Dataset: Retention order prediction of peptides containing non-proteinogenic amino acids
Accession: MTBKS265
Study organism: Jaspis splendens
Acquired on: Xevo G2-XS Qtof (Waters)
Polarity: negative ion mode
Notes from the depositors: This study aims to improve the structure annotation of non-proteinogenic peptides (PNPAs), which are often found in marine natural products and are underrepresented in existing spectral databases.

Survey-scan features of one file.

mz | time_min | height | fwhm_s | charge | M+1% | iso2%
228.964 | 1.64 | 2.5e2 | 1 | - | - | -
248.849 | 1.65 | 4.3e2 | 2 | - | - | -
362.018 | 1.65 | 3.4e2 | 0 | - | - | -
762.147 | 1.65 | 3.9e2 | 1 | - | - | -
717.049 | 1.65 | 3.4e2 | 1 | - | - | -
771.996 | 1.65 | 2.4e2 | 1 | - | - | -
456.934 | 1.65 | 5.5e2 | 1 | - | - | -
762.116 | 1.66 | 4.0e2 | 1 | 1 | 25 | -
428.955 | 1.66 | 3.0e2 | 1 | - | - | -
771.980 | 1.66 | 3.4e2 | 1 | 1 | 49 | -
770.983 | 1.66 | 3.3e2 | 1 | - | - | -
437.981 | 1.66 | 5.8e2 | 1 | - | - | -
389.062 | 1.66 | 4.5e2 | 0 | - | - | -
748.096 | 1.67 | 3.2e2 | 1 | - | - | -
359.067 | 1.67 | 2.7e2 | 1 | - | - | -
410.938 | 1.67 | 2.5e2 | 1 | - | - | -
457.945 | 1.67 | 3.3e2 | 0 | - | - | -
428.947 | 1.68 | 2.5e2 | 1 | - | - | -
762.130 | 1.68 | 3.1e2 | 1 | - | - | -
226.881 | 1.69 | 2.6e2 | 0 | - | - | -
1131.028 | 1.69 | 2.5e2 | 1 | - | - | -
362.028 | 1.69 | 4.2e2 | 1 | - | - | -
458.948 | 1.69 | 2.8e2 | 1 | - | - | -
161.984 | 1.69 | 2.5e2 | 1 | - | - | -
227.003 | 1.70 | 3.1e2 | 2 | - | - | -
748.084 | 1.70 | 3.0e2 | 1 | - | - | -
425.042 | 1.70 | 2.5e2 | 2 | - | - | -
762.116 | 1.70 | 4.8e2 | 1 | - | - | -
717.070 | 1.70 | 4.8e2 | 1 | - | - | -
362.023 | 1.71 | 3.4e2 | 1 | - | - | -
770.993 | 1.71 | 2.9e2 | 1 | - | - | -
248.842 | 1.71 | 2.7e2 | 1 | - | - | -
437.978 | 1.71 | 4.8e2 | 1 | - | - | -
748.099 | 1.71 | 3.5e2 | 3 | - | - | -
410.935 | 1.71 | 3.2e2 | 1 | - | - | -
771.982 | 1.71 | 2.6e2 | 1 | - | - | -
1129.021 | 1.72 | 3.0e2 | 1 | - | - | -
227.014 | 1.72 | 2.7e2 | 1 | - | - | -
739.053 | 1.72 | 2.3e2 | 1 | - | - | -
770.966 | 1.72 | 3.1e2 | 1 | - | - | -
389.062 | 1.72 | 5.1e2 | 2 | - | - | -
259.018 | 1.72 | 2.5e2 | 1 | - | - | -
770.978 | 1.72 | 3.1e2 | 1 | - | - | -
762.124 | 1.73 | 4.3e2 | 1 | - | - | -
1130.003 | 1.73 | 2.8e2 | 2 | - | - | -
428.960 | 1.73 | 2.8e2 | 1 | - | - | -
362.026 | 1.73 | 5.9e2 | 1 | - | - | -
771.968 | 1.74 | 3.7e2 | 1 | - | - | -
748.080 | 1.74 | 2.8e2 | 0 | - | - | -
1131.023 | 1.74 | 2.8e2 | 2 | - | - | -
457.940 | 1.74 | 2.6e2 | 1 | - | - | -
226.876 | 1.74 | 2.6e2 | 1 | - | - | -
410.937 | 1.74 | 2.8e2 | 1 | - | - | -
717.072 | 1.74 | 6.6e2 | 1 | - | - | -
762.125 | 1.74 | 3.4e2 | 1 | - | - | -
457.949 | 1.75 | 4.3e2 | 1 | - | - | -
762.113 | 1.75 | 4.0e2 | 3 | - | - | -
362.033 | 1.75 | 3.5e2 | 2 | - | - | -
458.944 | 1.75 | 3.3e2 | 1 | - | - | -
456.931 | 1.76 | 5.3e2 | 1 | - | - | -
439.977 | 1.76 | 2.5e2 | 1 | - | - | -
410.938 | 1.76 | 3.1e2 | 0 | - | - | -
362.023 | 1.76 | 5.3e2 | 1 | - | - | -
1129.991 | 1.76 | 2.5e2 | 1 | - | - | -
1130.014 | 1.77 | 5.0e2 | 1 | - | - | -
770.012 | 1.77 | 4.2e2 | 1 | - | - | -
161.986 | 1.77 | 2.7e2 | 1 | - | - | -
762.134 | 1.78 | 3.8e2 | 1 | 1 | 69 | -
362.010 | 1.78 | 2.3e2 | 1 | - | - | -
1132.020 | 1.78 | 2.4e2 | 1 | - | - | -
428.949 | 1.78 | 3.2e2 | 1 | - | - | -
770.983 | 1.78 | 4.7e2 | 1 | - | - | -
457.956 | 1.78 | 3.5e2 | 1 | - | - | -
1129.018 | 1.79 | 3.2e2 | 0 | - | - | -
719.057 | 1.79 | 3.0e2 | 1 | 1 | 24 | -
362.020 | 1.79 | 2.8e2 | 1 | - | - | -
1131.012 | 1.79 | 2.4e2 | 2 | - | - | -
762.123 | 1.79 | 3.6e2 | 1 | - | - | -
1130.030 | 1.79 | 2.8e2 | 1 | - | - | -
437.975 | 1.79 | 4.6e2 | 1 | - | - | -
362.033 | 1.80 | 2.7e2 | 2 | - | - | -
762.107 | 1.80 | 3.7e2 | 1 | - | - | -
226.883 | 1.80 | 2.6e2 | 1 | - | - | -
437.995 | 1.81 | 3.5e2 | 1 | - | - | -
361.025 | 1.81 | 6.3e2 | 1 | - | - | -
440.031 | 1.82 | 4.8e2 | 1 | - | - | -
145.926 | 1.82 | 2.5e2 | 3 | - | - | -
456.962 | 1.82 | 4.2e2 | 1 | - | - | -
361.031 | 1.82 | 2.9e2 | 1 | - | - | -
426.037 | 1.83 | 4.1e2 | 1 | 1 | 24 | -
358.066 | 1.83 | 3.5e2 | 1 | - | - | -
440.026 | 1.83 | 3.6e2 | 1 | - | - | -
361.027 | 1.84 | 4.1e2 | 1 | - | - | -
440.044 | 1.84 | 4.5e2 | 1 | - | - | -
235.925 | 1.84 | 3.1e2 | 1 | - | - | -
425.047 | 1.84 | 4.2e2 | 1 | - | - | -
456.957 | 1.85 | 2.8e2 | 1 | - | - | -
227.007 | 1.85 | 2.4e2 | 1 | - | - | -
96.962 | 1.85 | 3.8e2 | 1 | - | - | -
235.932 | 1.87 | 2.9e2 | 0 | - | - | -
